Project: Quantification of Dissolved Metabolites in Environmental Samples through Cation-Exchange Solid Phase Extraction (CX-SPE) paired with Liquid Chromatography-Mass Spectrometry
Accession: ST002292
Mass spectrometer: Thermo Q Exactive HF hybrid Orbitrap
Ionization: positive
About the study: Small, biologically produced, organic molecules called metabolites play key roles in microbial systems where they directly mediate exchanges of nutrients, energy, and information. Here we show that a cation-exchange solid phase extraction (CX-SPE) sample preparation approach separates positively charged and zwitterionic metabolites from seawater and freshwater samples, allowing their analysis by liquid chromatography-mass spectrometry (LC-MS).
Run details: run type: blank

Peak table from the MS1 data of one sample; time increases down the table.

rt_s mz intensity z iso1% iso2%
523 89.108 1.4e4 - - -
524 212.901 2.7e4 - - -
525 175.098 8.0e4 - - -
525 216.124 5.3e4 - - -
525 229.119 4.2e4 - - -
525 226.108 2.2e4 - - -
525 194.129 2.2e4 - - -
525 220.133 1.6e4 - - -
526 294.032 8.7e4 - - -
526 349.994 5.6e4 - - -
526 257.152 4.6e4 - - -
526 397.580 3.0e4 - - -
526 244.118 3.0e4 - - -
526 407.953 2.8e4 - - -
526 398.578 2.4e4 - - -
526 621.037 2.3e4 - - -
526 427.557 2.2e4 - - -
526 97.065 1.9e4 - - -
526 257.968 1.9e4 - - -
526 158.118 1.8e4 - - -
526 140.986 1.6e4 - - -
527 561.082 4.9e4 - - -
527 368.601 3.7e4 - - -
527 563.079 2.9e4 - - -
527 409.950 2.8e4 - - -
527 158.081 2.8e4 - - -
527 399.347 2.4e4 - - -
527 533.102 1.8e4 - - -
527 421.049 1.8e4 - - -
528 152.082 8.9e4 - - -
528 167.093 8.6e4 - - -
528 184.108 6.2e4 - - -
528 89.035 5.8e4 - - -
528 169.097 3.4e4 - - -
528 68.050 2.5e4 - - -
528 154.086 2.1e4 - - -
529 82.945 5.9e4 - - -
529 351.991 4.3e4 - - -
529 678.996 4.0e4 - - -
529 369.599 1.8e4 - - -
529 234.185 1.5e4 - - -
529 155.087 9.0e4 - - -
530 274.994 2.1e4 - - -
530 198.185 2.1e4 - - -
531 141.102 9.5e4 - - -
531 178.108 9.4e4 - - -
531 202.109 9.4e4 - - -
531 177.113 8.7e4 - - -
531 207.124 6.8e4 - - -
531 195.088 6.7e4 - - -
531 143.118 6.7e4 - - -
531 141.066 5.9e4 - - -
531 162.103 5.1e4 - - -
531 273.147 3.5e4 - - -
531 135.067 3.0e4 - - -
531 217.108 2.9e4 - - -
531 281.150 1.9e4 - - -
532 141.051 2.5e4 - - -
533 119.090 3.1e4 - - -
533 93.034 2.4e4 - - -
533 590.063 1.6e4 - - -
533 150.113 1.6e4 - - -
534 152.046 3.6e4 - - -
534 109.102 1.7e4 - - -
535 191.054 5.5e4 - - -
535 124.040 2.0e4 - - -
536 175.098 8.8e4 - - -
536 144.077 8.6e4 - - -
536 141.102 8.5e4 - - -
536 184.108 8.2e4 - - -
536 153.077 7.3e4 - - -
536 180.113 7.2e4 - - -
536 157.097 7.2e4 - - -
536 143.118 7.0e4 - - -
536 134.071 6.8e4 - - -
536 108.056 6.7e4 - - -
536 143.082 6.7e4 - - -
536 195.088 6.3e4 - - -
536 154.134 6.1e4 - - -
536 141.066 5.9e4 - - -
536 141.113 5.9e4 - - -
536 153.102 5.7e4 - - -
536 160.108 5.5e4 - - -
536 137.071 4.6e4 - - -
536 155.082 4.1e4 - - -
536 137.107 3.8e4 - - -
536 194.129 3.6e4 - - -
536 125.038 3.4e4 - - -
536 76.076 3.2e4 - - -
536 215.103 3.1e4 - - -
536 121.076 3.0e4 - - -
536 175.108 2.8e4 - - -
537 381.110 8.8e4 - - -
537 107.061 7.3e4 - - -
537 123.055 6.2e4 - - -
537 84.081 3.9e4 - - -
537 246.134 3.8e4 - - -
537 108.045 3.2e4 - - -
537 148.112 2.8e4 - - -
537 375.937 2.7e4 - - -
537 170.100 1.9e4 - - -
537 185.129 1.9e4 - - -
538 231.134 9.0e4 - - -
538 98.097 2.0e4 - - -
539 144.081 2.8e4 - - -
539 227.175 2.3e4 - - -
539 317.171 2.1e4 - - -
539 97.065 1.8e4 - - -
540 340.619 2.7e4 - - -
540 194.997 2.3e4 - - -
540 316.188 1.9e4 - - -
540 96.058 1.5e4 - - -
541 214.126 2.6e4 - - -
541 315.301 2.3e4 - - -
541 353.207 2.1e4 - - -
541 540.535 1.9e4 - - -
541 166.065 1.7e4 - - -
541 186.222 1.6e4 - - -
542 136.022 5.0e4 - - -
542 370.963 3.6e4 - - -
542 464.993 2.7e4 - - -
542 198.149 2.7e4 - - -
542 217.089 2.5e4 - - -
542 579.688 2.3e4 - - -
542 236.128 2.2e4 - - -
542 579.278 2.0e4 - - -
542 554.734 1.7e4 - - -
542 114.055 1.5e4 - - -
543 397.974 2.6e4 - - -
543 121.029 2.5e4 - - -
543 109.102 1.6e4 - - -
543 341.087 1.5e4 - - -
544 126.077 3.5e4 - - -
544 149.060 2.1e4 - - -
544 226.211 1.9e4 - - -
545 216.067 3.2e4 - - -
545 370.982 2.1e4 - - -
545 179.118 1.7e4 - - -
546 456.027 8.3e4 - - -
546 137.071 2.1e4 - - -
546 448.164 2.1e4 - - -
546 89.060 2.1e4 - - -
546 252.025 1.8e4 - - -
546 233.967 1.7e4 - - -
546 195.113 1.7e4 - - -
546 421.173 1.4e4 - - -
547 313.143 2.5e4 - - -
547 680.995 2.5e4 - - -
547 237.076 2.4e4 - - -
547 124.041 2.3e4 - - -
547 138.055 2.2e4 - - -
547 297.960 2.0e4 - - -
547 127.062 2.0e4 - - -
547 229.072 1.9e4 - - -
547 146.081 1.7e4 - - -
548 467.147 4.4e4 - - -
548 121.065 4.4e4 - - -
548 458.025 4.2e4 - - -
548 407.050 2.5e4 - - -
548 380.174 2.5e4 - - -
548 159.031 2.3e4 - - -
548 233.112 2.1e4 - - -
548 141.066 2.1e4 - - -
548 180.102 2.0e4 - - -
548 140.143 2.0e4 - - -
549 145.076 2.9e4 - - -
549 176.139 2.7e4 - - -
549 150.112 2.4e4 - - -
549 416.215 2.1e4 - - -
549 157.170 2.0e4 - - -
549 139.098 2.0e4 - - -
549 421.048 1.8e4 - - -
549 506.040 1.7e4 - - -
549 352.260 1.6e4 - - -
549 170.165 1.5e4 - - -
550 431.014 9.6e4 - - -
550 165.055 4.7e4 - - -
550 224.305 2.9e4 - - -
550 103.055 2.9e4 - - -
550 316.188 2.4e4 - - -
550 385.197 2.4e4 - - -
550 121.029 2.3e4 - - -
550 272.152 2.0e4 - - -
551 126.078 4.1e4 - - -
551 406.203 3.7e4 - - -
551 142.123 2.8e4 - - -
551 225.004 2.8e4 - - -
551 153.074 2.7e4 - - -
551 466.991 2.5e4 - - -
551 145.986 2.5e4 - - -
551 209.154 2.4e4 - - -
551 223.258 2.3e4 - - -
551 220.133 2.3e4 - - -
551 170.117 2.1e4 - - -
551 434.039 2.0e4 - - -
551 545.999 1.9e4 - - -
551 256.264 1.8e4 - - -
552 105.045 9.0e4 - - -
552 256.059 5.4e4 - - -
552 236.082 5.3e4 - - -
552 311.945 2.6e4 - - -
552 115.051 2.4e4 - - -
552 297.160 1.9e4 - - -
552 140.986 1.9e4 - - -
552 180.113 1.8e4 - - -
552 536.165 1.6e4 - - -
553 116.071 6.7e4 - - -
553 355.934 4.0e4 - - -
553 399.347 2.3e4 - - -
553 139.076 1.3e4 - - -
554 272.144 7.7e4 - - -
554 369.102 3.1e4 - - -
554 532.721 2.9e4 - - -
554 77.039 2.6e4 - - -
554 122.060 2.4e4 - - -
554 219.047 2.1e4 - - -
554 232.061 2.1e4 - - -
554 115.964 1.6e4 - - -
555 226.122 7.9e4 - - -
555 280.984 5.1e4 - - -
555 261.121 3.2e4 - - -
555 279.159 2.9e4 - - -
555 398.125 2.4e4 - - -
555 275.104 2.2e4 - - -
555 141.113 1.8e4 - - -
555 563.079 1.6e4 - - -
556 439.211 4.9e4 - - -
556 214.126 3.0e4 - - -
556 613.246 2.7e4 - - -
556 212.258 2.7e4 - - -
556 590.064 2.6e4 - - -
556 351.991 2.4e4 - - -
556 227.131 2.3e4 - - -
556 554.733 1.9e4 - - -
556 100.051 2.2e4 - - -
556 180.160 2.1e4 - - -
556 152.071 1.9e4 - - -
556 512.504 1.8e4 - - -
556 318.300 1.6e4 - - -
556 156.102 1.6e4 - - -
556 96.058 1.3e4 - - -
557 148.097 2.9e4 - - -
557 154.086 2.2e4 - - -
557 411.261 1.7e4 - - -
558 128.107 3.9e4 - - -
558 384.221 2.8e4 - - -
558 474.646 2.4e4 - - -
558 127.050 2.3e4 - - -
558 128.071 1.8e4 - - -
558 108.081 1.7e4 - - -
558 186.222 1.7e4 - - -
558 139.097 1.5e4 - - -
558 132.056 1.5e4 - - -
559 335.945 1.8e4 - - -
559 146.081 1.5e4 - - -
560 202.180 1.9e4 - - -
560 141.102 1.9e4 - - -
560 218.211 1.4e4 - - -
561 88.022 1.8e4 - - -
561 126.086 1.6e4 - - -
561 170.100 1.5e4 - - -
561 579.688 1.4e4 - - -
562 107.050 9.3e4 - - -
562 252.049 6.5e4 - - -
562 136.021 5.1e4 - - -
562 445.667 4.0e4 - - -
562 176.071 3.6e4 - - -
562 176.139 2.8e4 - - -
562 352.047 2.6e4 - - -
562 370.982 2.2e4 - - -
562 239.065 2.1e4 - - -
562 475.297 1.7e4 - - -
562 155.082 1.5e4 - - -
563 172.097 1.7e4 - - -
563 120.081 1.6e4 - - -
563 153.074 1.5e4 - - -
564 540.231 2.1e4 - - -
564 138.055 2.1e4 - - -
564 103.956 1.6e4 - - -
564 397.398 1.6e4 - - -
565 106.053 6.6e4 - - -
565 124.041 3.2e4 - - -
565 315.301 2.5e4 - - -
565 421.173 2.2e4 - - -
565 137.071 1.9e4 - - -
565 256.264 1.7e4 - - -
565 452.322 1.6e4 - - -
566 108.081 1.8e4 - - -
567 340.619 2.5e4 - - -
567 227.128 2.3e4 - - -
567 180.102 2.2e4 - - -
567 269.035 2.0e4 - - -
567 272.152 1.9e4 - - -
567 68.050 1.8e4 - - -
567 181.170 1.7e4 - - -
567 61.042 1.5e4 - - -
568 132.102 7.7e4 - - -
568 133.063 2.9e4 - - -
568 429.198 1.9e4 - - -
568 289.176 1.9e4 - - -
568 100.040 1.8e4 - - -
569 126.078 3.1e4 - - -
569 168.077 2.0e4 - - -
569 127.050 1.7e4 - - -
570 105.045 9.3e4 - - -
570 106.053 5.4e4 - - -
570 97.065 2.2e4 - - -
570 137.107 1.9e4 - - -
570 181.097 1.7e4 - - -
570 318.301 1.7e4 - - -
570 317.171 1.6e4 - - -
570 157.170 1.4e4 - - -
570 150.113 1.3e4 - - -
570 313.996 2.4e4 - - -
570 448.164 2.1e4 - - -
570 545.999 2.0e4 - - -
570 149.060 1.8e4 - - -
570 169.097 1.7e4 - - -
570 226.211 1.7e4 - - -
570 353.207 1.7e4 - - -
570 170.165 1.7e4 - - -
570 475.705 1.4e4 - - -
570 114.055 1.3e4 - - -
571 256.984 5.1e4 - - -
571 187.144 3.1e4 - - -
571 274.994 2.8e4 - - -
571 117.103 1.9e4 - - -
571 143.118 1.8e4 - - -
571 215.088 1.7e4 - - -
572 131.163 4.3e4 - - -
572 371.092 3.1e4 - - -
572 416.216 2.4e4 - - -
572 89.060 1.9e4 - - -
572 98.985 1.9e4 - - -
572 421.049 1.7e4 - - -
572 185.129 1.6e4 - - -
572 200.968 1.6e4 - - -
572 249.124 1.3e4 - - -
573 397.398 1.5e4 - - -
573 563.080 1.5e4 - - -
574 112.040 1.6e4 - - -
574 138.055 1.3e4 - - -
576 105.045 9.4e4 - - -
576 146.118 4.7e4 - - -
576 158.986 1.5e4 - - -
577 150.128 2.1e4 - - -
577 170.118 1.9e4 - - -
579 150.113 2.0e4 - - -
579 198.186 1.2e4 - - -
580 133.063 2.5e4 - - -
580 297.960 2.3e4 - - -
580 115.964 2.0e4 - - -
580 98.097 2.0e4 - - -
580 89.035 1.9e4 - - -
580 126.086 1.5e4 - - -
580 134.097 1.5e4 - - -
580 181.170 1.3e4 - - -
581 120.081 1.8e4 - - -
581 76.076 1.6e4 - - -
581 63.064 1.4e4 - - -
581 142.004 1.3e4 - - -
582 254.139 4.9e4 - - -
582 369.102 2.5e4 - - -
582 141.113 2.1e4 - - -
582 136.076 1.9e4 - - -
582 195.113 1.5e4 - - -
582 70.041 1.5e4 - - -
583 88.022 1.6e4 - - -
583 380.174 1.4e4 - - -
583 245.150 1.3e4 - - -
584 132.043 4.9e4 - - -
584 129.041 3.3e4 - - -
584 186.222 1.9e4 - - -
584 181.097 1.5e4 - - -
584 574.205 1.3e4 - - -
585 174.011 6.6e4 - - -
585 504.124 2.3e4 - - -
585 85.051 1.6e4 - - -
585 86.097 1.5e4 - - -
586 212.258 2.0e4 - - -
586 210.113 1.8e4 - - -
586 67.030 1.6e4 - - -
586 158.118 1.4e4 - - -
587 152.029 6.0e4 - - -
587 171.074 2.3e4 - - -
587 165.991 2.3e4 - - -
587 415.132 1.5e4 - - -
587 421.049 1.3e4 - - -
587 105.045 9.4e4 - - -
587 385.099 3.7e4 - - -
587 93.034 2.2e4 - - -
587 109.102 1.7e4 - - -
587 98.985 1.7e4 - - -
587 227.130 1.6e4 - - -
587 169.097 1.6e4 - - -
588 240.108 3.9e4 - - -
588 275.091 2.4e4 - - -
588 169.002 2.0e4 - - -
588 532.721 1.9e4 - - -
588 596.186 1.5e4 - - -
